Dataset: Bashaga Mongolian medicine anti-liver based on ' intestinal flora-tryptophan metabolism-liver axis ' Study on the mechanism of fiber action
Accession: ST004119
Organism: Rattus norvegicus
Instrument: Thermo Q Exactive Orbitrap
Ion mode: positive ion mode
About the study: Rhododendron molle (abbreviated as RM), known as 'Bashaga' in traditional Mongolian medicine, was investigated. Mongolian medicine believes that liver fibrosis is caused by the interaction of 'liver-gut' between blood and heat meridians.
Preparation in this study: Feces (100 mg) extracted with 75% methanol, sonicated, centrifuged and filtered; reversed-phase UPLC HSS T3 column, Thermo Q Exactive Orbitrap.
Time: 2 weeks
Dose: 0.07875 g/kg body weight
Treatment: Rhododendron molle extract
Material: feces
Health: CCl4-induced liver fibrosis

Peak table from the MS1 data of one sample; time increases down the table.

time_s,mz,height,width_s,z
290,125.096,2.4e5,52,-
290,415.284,2.2e5,43,-
290,191.107,1.8e5,15,-
290,507.294,1.8e5,26,-
290,263.201,1.7e5,15,-
292,442.301,2.4e6,11,-
292,458.335,9.5e5,17,-
292,333.263,9.4e5,13,-
292,323.183,9.1e5,9,-
292,345.275,8.4e5,15,-
292,119.086,8.0e5,11,-
292,446.310,7.1e5,9,-
292,319.696,5.9e5,17,2
292,425.275,4.9e5,9,-
292,447.257,4.8e5,11,-
292,499.340,4.6e5,13,-
292,259.097,4.3e5,6,-
292,517.315,3.7e5,41,-
292,213.149,3.6e5,13,-
292,237.185,3.6e5,9,-
292,307.263,3.4e5,22,-
292,102.014,2.0e5,41,-
294,480.315,1.6e6,11,1
294,455.352,1.6e6,11,1
294,437.341,1.4e6,9,-
294,361.285,1.2e6,11,-
294,473.363,1.1e6,9,-
294,265.151,8.1e5,9,-
294,401.338,3.3e5,9,-
294,347.185,2.3e5,32,-
294,448.315,2.2e5,19,-
294,470.298,2.1e5,9,-
294,278.196,2.0e5,48,-
294,306.191,1.9e5,26,-
294,447.347,1.8e5,17,-
296,285.664,2.4e6,9,2
296,271.115,1.2e6,11,-
296,409.310,7.7e5,13,-
296,254.248,6.9e5,9,-
296,288.253,5.4e5,9,-
296,317.680,4.5e5,9,-
296,256.146,3.2e5,9,-
296,363.216,3.1e5,11,-
296,249.133,2.1e5,9,-
298,427.321,2.3e6,11,1
298,275.201,1.0e6,11,-
298,258.243,4.9e5,13,-
298,465.331,3.4e5,13,-
298,421.258,2.3e5,41,-
298,375.252,2.0e5,17,-
298,533.381,1.8e5,9,-
300,240.232,2.0e6,9,-
300,365.277,7.3e5,9,-
300,435.347,2.9e5,13,-
300,630.333,2.8e5,15,-
300,460.328,2.8e5,15,-
300,263.164,2.3e5,15,-
300,294.215,2.2e5,26,-
300,299.201,2.0e5,15,-
303,242.284,2.6e6,11,-
303,163.039,5.8e5,9,-
303,314.305,4.0e5,9,-
303,389.196,3.4e5,9,-
305,378.311,1.4e6,9,-
305,288.290,1.4e6,11,1
305,363.253,1.2e6,9,-
305,385.343,1.0e6,11,1
305,251.201,9.9e5,9,-
305,269.211,8.8e5,9,-
305,309.204,7.6e5,13,-
305,111.522,4.3e5,62,-
305,284.657,3.7e5,11,-
305,287.222,3.6e5,9,-
305,544.369,3.0e5,15,-
307,293.186,9.9e5,9,-
307,422.244,8.7e5,9,-
307,102.510,7.1e5,104,-
307,444.226,6.5e5,9,-
307,456.280,6.5e5,11,-
307,461.236,4.0e5,13,-
307,225.030,3.0e5,65,-
307,130.065,2.9e5,11,-
309,405.264,2.1e6,11,1
309,256.263,8.8e5,9,-
309,499.340,6.9e5,13,-
309,480.353,4.7e5,11,-
309,201.993,3.0e5,93,-
309,165.091,2.9e5,17,-
309,354.191,2.7e5,9,-
309,251.164,2.5e5,41,-
309,214.253,2.4e5,11,-
309,383.294,2.0e5,13,-
311,482.330,2.1e6,9,1
311,459.348,1.6e6,13,1
311,487.342,1.4e6,13,1
311,469.332,1.2e6,11,1
311,501.321,9.1e5,13,-
311,330.300,6.7e5,9,-
311,464.320,4.5e5,22,-
311,457.367,3.8e5,20,-
